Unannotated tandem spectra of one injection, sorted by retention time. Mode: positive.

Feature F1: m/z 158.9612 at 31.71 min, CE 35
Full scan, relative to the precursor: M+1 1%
97.051   100.0 / 115.083   20.0 / 118.069   9.1 / 129.110   8.5 / 117.036   5.5 / 100.954   3.0 / 137.978   2.2

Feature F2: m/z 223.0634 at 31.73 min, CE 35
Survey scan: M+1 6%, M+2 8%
207.109   100.0 / 209.017   9.7

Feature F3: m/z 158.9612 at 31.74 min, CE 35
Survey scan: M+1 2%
97.048   100.0 / 115.099   16.5 / 128.978   8.0 / 118.046   6.8 / 117.045   5.4 / 101.013   2.7

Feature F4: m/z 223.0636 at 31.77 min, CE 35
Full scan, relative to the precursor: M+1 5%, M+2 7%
207.091   100.0 / 209.042   9.3

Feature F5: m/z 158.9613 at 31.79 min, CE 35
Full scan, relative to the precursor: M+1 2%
97.057   100.0 / 115.077   18.7 / 118.060   9.1 / 128.988   8.7 / 117.060   5.7 / 101.038   2.9 / 107.024   2.1

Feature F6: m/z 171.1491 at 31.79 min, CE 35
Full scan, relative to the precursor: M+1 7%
153.176   100.0 / 130.085   56.8 / 150.131   37.9 / 125.144   17.9 / 135.058   13.6 / 113.043   8.0 / 130.945   6.3 / 144.102   5.2 / 154.195   3.1 / 148.961   3.0

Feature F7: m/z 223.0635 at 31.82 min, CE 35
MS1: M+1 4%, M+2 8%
207.098   100.0 / 208.992   9.3

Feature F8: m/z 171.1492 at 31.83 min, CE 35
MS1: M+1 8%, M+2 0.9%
153.160   100.0 / 130.086   65.5 / 128.984   26.3 / 113.112   23.1 / 135.068   15.8 / 125.065   10.7 / 109.095   9.8 / 156.051   8.4 / 150.078   7.5 / 151.133   5.0

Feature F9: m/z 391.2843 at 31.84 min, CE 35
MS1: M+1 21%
149.056   100.0 / 279.036   27.7 / 167.017   22.5 / 342.402   6.1 / 341.224   5.7 / 373.185   3.2 / 360.138   2.2

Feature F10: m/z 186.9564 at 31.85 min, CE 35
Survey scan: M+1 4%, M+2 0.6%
145.962   100.0 / 115.014   27.6 / 125.023   23.0 / 142.973   20.4 / 97.026   16.8 / 129.034   9.5 / 163.861   7.5 / 147.067   3.9 / 142.024   3.4 / 169.134   2.6

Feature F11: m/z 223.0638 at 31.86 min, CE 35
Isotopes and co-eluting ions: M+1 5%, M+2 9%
207.077   100.0 / 209.116   9.0

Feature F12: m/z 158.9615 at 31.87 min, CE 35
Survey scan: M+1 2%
97.084   100.0 / 115.080   19.6 / 117.994   9.3 / 129.048   8.0 / 117.012   6.3 / 101.003   3.4 / 138.037   2.4

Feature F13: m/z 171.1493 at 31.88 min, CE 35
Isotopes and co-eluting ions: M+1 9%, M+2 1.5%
153.154   100.0 / 130.145   60.3 / 150.032   11.0 / 154.199   9.4 / 112.943   8.8 / 156.049   8.6 / 97.073   6.9 / 139.851   4.8 / 145.052   4.4 / 114.133   3.4

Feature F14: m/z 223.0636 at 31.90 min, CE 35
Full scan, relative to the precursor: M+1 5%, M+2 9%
207.046   100.0 / 209.012   8.9

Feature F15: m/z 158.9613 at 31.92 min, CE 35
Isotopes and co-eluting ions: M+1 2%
97.061   100.0 / 114.932   20.0 / 117.986   8.4 / 128.968   8.0 / 117.060   6.8 / 100.931   3.2 / 138.046   2.2

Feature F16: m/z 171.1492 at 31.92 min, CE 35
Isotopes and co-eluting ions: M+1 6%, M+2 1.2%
153.171   100.0 / 130.146   58.1 / 143.154   22.3 / 150.095   22.0 / 135.160   15.6 / 148.139   12.0 / 136.171   5.2 / 128.171   4.8 / 113.100   4.7 / 126.933   4.0

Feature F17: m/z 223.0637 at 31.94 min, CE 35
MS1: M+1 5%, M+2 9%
207.075   100.0 / 208.091   20.5 / 209.018   10.7 / 183.069   4.0 / 205.172   2.1 / 210.127   2.1

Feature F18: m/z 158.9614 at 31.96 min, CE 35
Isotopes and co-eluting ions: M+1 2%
97.006   100.0 / 114.999   18.2 / 129.064   9.0 / 118.013   8.6 / 117.084   5.1 / 101.065   2.8

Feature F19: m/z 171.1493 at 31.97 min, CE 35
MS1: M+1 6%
153.171   100.0 / 130.165   54.1 / 150.096   21.4 / 143.104   19.8 / 125.036   9.7 / 111.108   8.4 / 141.915   6.4 / 113.092   4.2 / 148.947   3.6 / 140.172   3.1

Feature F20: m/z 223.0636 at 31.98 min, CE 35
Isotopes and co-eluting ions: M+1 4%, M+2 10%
207.065   100.0 / 208.088   19.0 / 209.038   9.6 / 182.913   4.2 / 210.030   2.4

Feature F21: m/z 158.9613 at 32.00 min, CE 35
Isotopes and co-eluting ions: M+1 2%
97.032   100.0 / 115.066   19.9 / 117.039   7.6 / 129.008   7.5 / 118.045   7.3 / 101.012   3.0

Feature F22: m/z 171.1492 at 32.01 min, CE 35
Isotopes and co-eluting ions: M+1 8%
162.086   100.0 / 135.146   89.4 / 111.094   71.7 / 143.111   70.9 / 156.186   50.6 / 141.120   47.3 / 150.074   46.5 / 97.027   19.8 / 159.181   19.2 / 109.075   17.0

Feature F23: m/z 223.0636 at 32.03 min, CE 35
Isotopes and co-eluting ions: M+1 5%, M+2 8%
207.107   100.0 / 208.137   18.3 / 209.059   8.0 / 183.099   3.3 / 210.019   2.2

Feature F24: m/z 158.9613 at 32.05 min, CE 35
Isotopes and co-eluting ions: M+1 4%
97.011   100.0 / 115.089   18.2 / 129.051   10.3 / 117.998   9.5 / 117.062   4.6 / 100.981   3.5

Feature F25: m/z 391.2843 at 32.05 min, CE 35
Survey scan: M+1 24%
149.048   100.0 / 278.867   29.3 / 167.170   17.0 / 342.265   8.7 / 341.297   8.1 / 373.195   6.5 / 260.307   5.6 / 356.263   2.6

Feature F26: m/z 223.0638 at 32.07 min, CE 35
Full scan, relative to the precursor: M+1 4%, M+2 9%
207.046   100.0 / 209.161   9.8

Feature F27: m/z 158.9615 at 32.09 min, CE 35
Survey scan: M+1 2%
97.004   100.0 / 115.107   17.8 / 129.087   8.3 / 118.041   8.0 / 117.084   6.6 / 101.091   2.7

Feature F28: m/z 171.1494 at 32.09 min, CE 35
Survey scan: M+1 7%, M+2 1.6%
153.119   100.0 / 130.060   63.2 / 162.210   24.2 / 150.192   23.0 / 143.126   20.0 / 129.107   19.7 / 159.176   14.3 / 125.086   10.2 / 127.014   6.6 / 149.177   4.8

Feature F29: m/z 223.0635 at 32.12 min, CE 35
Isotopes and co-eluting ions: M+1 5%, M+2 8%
207.087   100.0 / 209.060   9.5

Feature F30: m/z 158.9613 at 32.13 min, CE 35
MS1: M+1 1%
97.061   100.0 / 115.034   19.4 / 118.091   8.6 / 129.072   7.6 / 117.086   6.0 / 138.055   3.1 / 101.021   3.1

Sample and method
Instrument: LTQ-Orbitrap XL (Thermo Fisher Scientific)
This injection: blank injection
Title: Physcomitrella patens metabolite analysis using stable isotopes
